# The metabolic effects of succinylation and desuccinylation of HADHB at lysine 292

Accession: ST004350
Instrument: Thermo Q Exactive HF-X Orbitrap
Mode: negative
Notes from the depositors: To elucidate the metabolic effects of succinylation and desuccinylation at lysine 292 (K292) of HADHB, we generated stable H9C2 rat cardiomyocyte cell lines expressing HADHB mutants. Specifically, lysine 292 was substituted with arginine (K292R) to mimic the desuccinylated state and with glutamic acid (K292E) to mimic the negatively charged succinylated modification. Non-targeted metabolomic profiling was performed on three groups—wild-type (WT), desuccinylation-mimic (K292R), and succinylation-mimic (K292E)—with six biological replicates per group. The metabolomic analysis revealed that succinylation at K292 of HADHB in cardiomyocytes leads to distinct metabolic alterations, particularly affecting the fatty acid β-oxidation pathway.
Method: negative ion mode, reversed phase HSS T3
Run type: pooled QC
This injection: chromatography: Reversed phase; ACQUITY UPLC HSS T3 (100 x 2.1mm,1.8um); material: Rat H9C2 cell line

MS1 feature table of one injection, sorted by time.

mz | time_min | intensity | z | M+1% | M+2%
339.291 | 7.90 | 2.5e6 | - | - | -
291.210 | 7.90 | 2.2e6 | - | - | -
116.024 | 7.90 | 1.8e6 | - | - | -
161.082 | 7.90 | 1.4e6 | - | - | -
144.056 | 7.90 | 1.3e6 | - | - | -
173.082 | 7.90 | 1.2e6 | - | - | -
369.301 | 7.90 | 9.0e5 | - | - | -
155.035 | 7.90 | 6.7e5 | - | - | -
395.262 | 7.90 | 6.4e5 | - | - | -
254.168 | 7.90 | 6.0e5 | - | - | -
733.499 | 7.90 | 5.9e5 | - | - | -
818.506 | 7.90 | 4.5e5 | - | - | -
791.479 | 7.90 | 4.3e5 | - | - | -
315.254 | 7.92 | 3.2e6 | - | - | -
90.009 | 7.92 | 2.5e6 | - | - | -
337.275 | 7.92 | 1.9e6 | - | - | -
797.526 | 7.92 | 1.4e6 | - | - | -
119.975 | 7.92 | 8.5e5 | - | - | -
327.289 | 7.92 | 8.0e5 | - | - | -
841.504 | 7.92 | 7.7e5 | - | - | -
293.207 | 7.92 | 7.6e5 | - | - | -
794.500 | 7.92 | 6.1e5 | - | - | -
867.512 | 7.92 | 5.7e5 | - | - | -
525.051 | 7.92 | 5.4e5 | - | - | -
270.251 | 7.92 | 5.0e5 | - | - | -
615.104 | 7.92 | 4.8e5 | - | - | -
569.513 | 7.93 | 2.2e6 | 1 | 36 | -
373.296 | 7.93 | 1.6e6 | - | - | -
351.249 | 7.93 | 9.3e5 | - | - | -
354.302 | 7.93 | 5.6e5 | - | - | -
362.283 | 7.93 | 5.3e5 | - | - | -
303.232 | 7.94 | 3.1e6 | - | - | -
413.284 | 7.94 | 1.1e6 | - | - | -
410.203 | 7.94 | 9.7e5 | - | - | -
363.221 | 7.94 | 9.2e5 | - | - | -
283.111 | 7.94 | 8.9e5 | - | - | -
396.266 | 7.94 | 5.1e5 | - | - | -
583.038 | 7.94 | 4.9e5 | - | - | -
240.060 | 7.95 | 2.6e6 | - | - | -
355.284 | 7.95 | 2.5e6 | - | - | -
373.043 | 7.95 | 2.2e6 | 1 | 35 | -
572.481 | 7.95 | 1.9e6 | 1 | 52 | -
241.055 | 7.95 | 1.4e6 | - | - | -
371.064 | 7.95 | 1.3e6 | - | - | -
723.128 | 7.95 | 8.0e5 | - | - | -
319.263 | 7.97 | 1.5e6 | - | - | -
319.222 | 7.97 | 9.4e5 | - | - | -
301.015 | 7.97 | 9.3e5 | - | - | -
722.127 | 7.97 | 7.8e5 | - | - | -
596.530 | 7.97 | 5.4e5 | - | - | -
299.044 | 7.97 | 5.0e5 | - | - | -
317.225 | 7.98 | 2.8e6 | - | - | -
341.270 | 7.98 | 1.7e6 | - | - | -
793.167 | 7.98 | 1.6e6 | 1 | 62 | 92
166.040 | 7.98 | 1.2e6 | - | - | -
766.531 | 7.98 | 8.5e5 | - | - | -
93.000 | 7.98 | 5.5e5 | - | - | -
351.289 | 7.98 | 5.2e5 | - | - | -
325.311 | 7.98 | 5.1e5 | - | - | -
342.268 | 7.98 | 4.4e5 | - | - | -
149.009 | 7.99 | 3.5e6 | - | - | -
327.253 | 7.99 | 3.2e6 | - | - | -
351.185 | 7.99 | 3.1e6 | 1 | 31 | -
225.007 | 7.99 | 1.0e6 | - | - | -
490.358 | 7.99 | 6.2e5 | - | - | -
447.334 | 7.99 | 5.0e5 | - | - | -
791.479 | 7.99 | 4.9e5 | - | - | -
167.037 | 8.01 | 9.0e5 | - | - | -
129.055 | 8.01 | 8.6e5 | - | - | -
225.061 | 8.01 | 6.9e5 | - | - | -
138.019 | 8.01 | 5.9e5 | - | - | -
144.990 | 8.01 | 4.5e5 | - | - | -
182.988 | 8.02 | 1.7e6 | - | - | -
386.272 | 8.02 | 1.4e6 | - | - | -
183.004 | 8.02 | 8.1e5 | - | - | -
357.013 | 8.02 | 5.2e5 | - | - | -
200.057 | 8.03 | 6.0e5 | - | - | -
92.024 | 8.04 | 6.2e6 | - | - | -
134.035 | 8.04 | 4.2e6 | - | - | -
205.073 | 8.04 | 4.0e6 | - | - | -
124.050 | 8.04 | 3.2e6 | - | - | -
106.048 | 8.04 | 3.1e6 | - | - | -
163.061 | 8.04 | 2.8e6 | - | - | -
122.035 | 8.04 | 2.6e6 | - | - | -
106.033 | 8.04 | 1.8e6 | - | - | -
135.030 | 8.04 | 1.7e6 | - | - | -
255.265 | 8.04 | 1.6e6 | - | - | -
112.050 | 8.04 | 1.6e6 | - | - | -
175.061 | 8.04 | 1.4e6 | - | - | -
132.038 | 8.04 | 1.2e6 | - | - | -
132.019 | 8.04 | 1.1e6 | - | - | -
147.030 | 8.04 | 9.8e5 | - | - | -
238.084 | 8.04 | 9.5e5 | - | - | -
106.029 | 8.04 | 9.3e5 | - | - | -
134.046 | 8.04 | 8.9e5 | - | - | -
201.088 | 8.04 | 8.7e5 | - | - | -
131.044 | 8.04 | 8.7e5 | - | - | -
278.115 | 8.04 | 8.6e5 | - | - | -
171.138 | 8.04 | 8.6e5 | - | - | -
158.054 | 8.04 | 8.5e5 | - | - | -
